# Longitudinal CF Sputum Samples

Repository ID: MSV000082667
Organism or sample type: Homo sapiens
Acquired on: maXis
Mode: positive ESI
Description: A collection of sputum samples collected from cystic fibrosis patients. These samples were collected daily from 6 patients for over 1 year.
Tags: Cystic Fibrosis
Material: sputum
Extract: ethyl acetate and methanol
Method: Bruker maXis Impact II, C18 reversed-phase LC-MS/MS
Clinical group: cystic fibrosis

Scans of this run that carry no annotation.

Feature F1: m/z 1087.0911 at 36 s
120.0807   561; 166.0872   1044; 922.0068   10000; 922.1475   338; 923.0099   2317

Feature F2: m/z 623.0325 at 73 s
259.0894   1399; 270.0770   1529; 311.9346   2052; 336.9464   1492; 415.0321   2108; 415.9718   1772; 418.9589   1996; 475.9152   1922; 494.0081   1642; 540.0093   7180; 542.2374   1697; 558.0109   6190; 590.9135   1902; 623.0359   10000

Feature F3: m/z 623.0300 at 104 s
102.0582   3015; 253.0937   1431; 359.1333   1546; 393.9872   1603; 453.0598   1832; 455.9801   1584; 475.9972   1889; 477.9871   2253; 528.2087   1336; 539.9996   7328; 541.0085   1393; 558.0098   2385; 559.0247   1526; 623.0332   10000

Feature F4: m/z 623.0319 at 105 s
259.1384   1741; 305.9693   1683; 392.9851   2147; 409.4676   1799; 471.1588   2283; 474.9720   1703; 475.9903   3056; 477.9942   3482; 478.9889   1876; 540.0037   8010; 541.0140   1896; 558.0191   2843; 566.9078   2012; 623.0299   10000

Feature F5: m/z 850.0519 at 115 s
293.1112   582; 460.9980   596; 529.5589   457; 534.7324   513; 554.1453   582; 557.1739   527; 562.3582   568; 596.5114   1019; 603.5332   575; 673.6890   561; 675.4363   547; 791.9219   485; 807.9989   10000; 809.0131   2771

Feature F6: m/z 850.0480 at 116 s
116.0668   1223; 448.0844   689; 452.8294   708; 498.8467   652; 560.0248   662; 568.8110   854; 613.0649   781; 624.9287   643; 676.3224   1030; 741.6882   625; 779.1324   671; 807.5787   662; 807.9971   10000; 809.0071   992

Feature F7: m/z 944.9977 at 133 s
295.2159   2376; 428.8179   2037; 547.7446   2285; 558.7323   1759; 631.1194   1976; 673.3172   2500; 683.4861   2037; 698.2451   2006; 702.3682   2068; 710.7905   1821; 722.9778   2161; 847.8797   2839; 944.9905   10000

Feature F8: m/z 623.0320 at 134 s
125.9911   1374; 140.0096   1277; 289.9401   1027; 330.9579   1055; 373.9715   1388; 392.8020   1359; 402.0513   1110; 446.8350   1082; 455.9923   1027; 475.9833   1610; 477.9869   2816; 540.0012   4898; 558.0178   1055; 623.0390   10000

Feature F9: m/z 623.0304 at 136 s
125.9881   1134; 203.0623   1507; 274.9277   1150; 320.9101   1224; 351.9551   1447; 393.9727   2491; 404.0059   1432; 475.9810   1597; 477.9886   2478; 540.0067   3909; 563.1390   1269; 602.0198   1253; 612.1556   1164; 623.0272   10000

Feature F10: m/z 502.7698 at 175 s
84.0786   2834; 129.1037   2415; 217.0802   2338; 229.1542   4436; 240.1332   4980; 243.1305   6030; 244.0920   3274; 245.0764   2910; 249.1142   2328; 260.1562   2671; 313.1905   2271; 369.1789   2415; 444.2322   2671; 500.2719   10000

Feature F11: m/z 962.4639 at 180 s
203.0983   1379; 435.6937   686; 444.2698   742; 501.1952   714; 533.2810   1232; 657.2175   763; 663.3802   784; 731.3350   735; 777.3981   714; 860.4191   686; 860.9174   1119; 959.3419   728; 959.9595   1610; 962.4685   10000

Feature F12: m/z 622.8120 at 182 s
115.0871   5332; 128.0918   2469; 166.0513   2576; 199.0704   2522; 203.1028   10000; 216.0933   2989; 219.1233   3633; 229.1515   4151; 444.2255   2576; 502.2288   2576; 579.2632   2469; 620.2938   3076; 621.2776   3023; 621.3117   3507

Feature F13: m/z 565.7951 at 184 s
110.0714   1416; 120.0811   1403; 129.1007   2688; 132.1040   1681; 182.0794   1370; 205.1233   1946; 212.1058   1654; 226.1208   1913; 231.0913   1569; 541.2303   1522; 548.3006   1833; 557.2753   1733; 557.7814   2224; 565.7925   10000

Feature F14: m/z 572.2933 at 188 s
129.1004   1429; 141.0635   1726; 183.1497   2209; 187.1095   1418; 203.1078   1453; 229.1516   10000; 230.1543   1287; 231.0992   1606; 243.1373   2261; 245.0762   3196; 337.6918   1470; 442.2301   2386; 464.7165   1572; 507.2665   2227

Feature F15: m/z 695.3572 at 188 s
215.1359   1960; 388.1414   622; 452.2498   553; 515.8023   549; 573.8127   714; 574.2763   614; 588.2981   839; 588.7811   977; 644.3063   629; 662.6102   576; 692.3314   782; 693.3718   904; 693.7939   606; 695.3562   10000

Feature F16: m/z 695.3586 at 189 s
215.1401   798; 229.1155   537; 243.1303   495; 244.0879   453; 428.2476   443; 481.2269   357; 574.2377   370; 588.2994   510; 687.3205   355; 692.3286   504; 692.3694   552; 692.7909   390; 693.3253   486; 695.3544   10000

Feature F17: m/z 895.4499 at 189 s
129.1029   865; 138.0510   1207; 366.1423   1108; 369.1751   853; 373.1390   925; 436.2493   997; 580.2720   1049; 649.8664   938; 652.2932   997; 665.3518   1226; 677.3455   977; 693.3578   4395; 694.3467   970; 895.4532   10000

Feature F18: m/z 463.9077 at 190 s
102.0565   1490; 110.0694   5679; 136.0747   1650; 201.1231   1368; 215.1380   10000; 216.0959   2196; 216.1412   1450; 221.1004   1686; 267.1076   2671; 352.1938   1792; 354.1712   4116; 356.1437   2031; 424.1498   1812; 454.2411   3308

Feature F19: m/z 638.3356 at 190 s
187.1073   959; 215.1388   3643; 296.1577   1281; 342.1977   1378; 362.1343   1390; 367.2383   953; 414.2266   884; 416.1718   896; 568.2470   942; 588.7974   867; 635.3052   1103; 635.3422   1051; 636.2812   1718; 638.3325   10000

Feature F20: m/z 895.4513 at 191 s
186.0862   1256; 217.1146   1188; 229.1145   1256; 431.2135   1060; 431.7101   1094; 493.2126   1179; 590.9396   1154; 665.3575   1256; 676.3334   1136; 693.3519   2795; 694.3585   1436; 888.9206   1094; 893.3749   1589; 895.4449   10000

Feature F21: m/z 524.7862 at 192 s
120.0783   2825; 129.1011   4958; 136.0727   6201; 145.0967   4387; 173.0893   6396; 201.1225   9092; 215.1364   2769; 229.1148   4304; 243.1352   2788; 279.0930   3406; 286.1762   10000; 296.1206   3733; 343.1616   3125; 357.2159   3376

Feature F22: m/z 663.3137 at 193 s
136.0751   1857; 145.0625   2708; 215.1362   3120; 217.1141   1910; 243.1328   2385; 386.1644   3301; 548.2541   2081; 637.3272   2314; 657.3021   1830; 660.3870   2098; 661.3112   2135; 661.3567   2888; 661.7755   2288; 663.3104   10000

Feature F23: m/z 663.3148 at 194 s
203.1010   2782; 215.1369   1940; 217.1179   2207; 229.1528   3715; 230.1134   4130; 243.1347   2815; 275.1362   2323; 299.1645   1791; 533.2125   2365; 578.2455   1940; 637.3281   2666; 660.3386   2315; 661.3315   3781; 663.3231   10000

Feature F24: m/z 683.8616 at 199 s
129.1035   746; 229.1543   1802; 233.1501   480; 286.1863   498; 457.1835   501; 467.2576   498; 483.2180   889; 543.2750   464; 579.2975   555; 674.3742   1251; 675.3652   767; 681.8220   475; 682.3073   715; 683.8616   10000

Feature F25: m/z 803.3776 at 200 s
311.1337   2311; 415.2529   10000; 416.2547   2303; 424.2153   1996; 472.2733   3638; 555.2029   4436; 559.3049   3396; 573.2100   3005; 640.2921   2107; 650.2775   2720; 668.2878   9287; 686.2980   5308; 687.2933   2047; 803.3765   9702

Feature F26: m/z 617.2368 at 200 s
120.0791   2231; 166.0856   5273; 185.1630   10000; 213.1580   5312; 215.1371   1613; 229.1197   1356; 277.1171   2390; 294.1406   1737; 421.6705   1394; 430.1895   2307; 432.1310   1492; 485.7103   1544; 486.2178   1869; 559.7286   1375

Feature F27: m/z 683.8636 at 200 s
101.0676   365; 159.0908   351; 171.1167   359; 229.1543   1077; 467.2597   444; 470.2943   497; 483.2160   505; 566.2598   430; 579.3143   503; 666.3410   580; 674.3740   760; 675.3642   505; 682.3305   442; 683.8606   10000

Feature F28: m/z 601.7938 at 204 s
120.0777   3264; 201.1212   1652; 203.1024   10000; 203.1396   1530; 211.1426   1617; 229.1183   1855; 229.1568   4377; 244.0901   2522; 263.0935   1577; 350.1743   1992; 357.1835   1937; 397.2094   1829; 427.2213   1509; 599.3361   4526

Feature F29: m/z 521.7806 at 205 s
120.0778   2499; 136.0746   10000; 201.1235   2561; 203.0992   1765; 219.1335   2791; 261.1190   2617; 293.1134   1753; 317.1859   2891; 331.1900   2368; 398.7170   2729; 399.2248   1976; 412.7195   1572; 431.2468   1926; 440.2479   2866

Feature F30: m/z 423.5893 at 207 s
84.0792   1978; 129.0988   10000; 173.0885   2151; 186.1230   7119; 197.1644   2070; 227.1019   4973; 266.1118   1926; 267.1802   3162; 283.1376   3555; 285.1899   5933; 299.2040   2893; 370.2792   2605; 396.2254   3330; 398.2744   7837
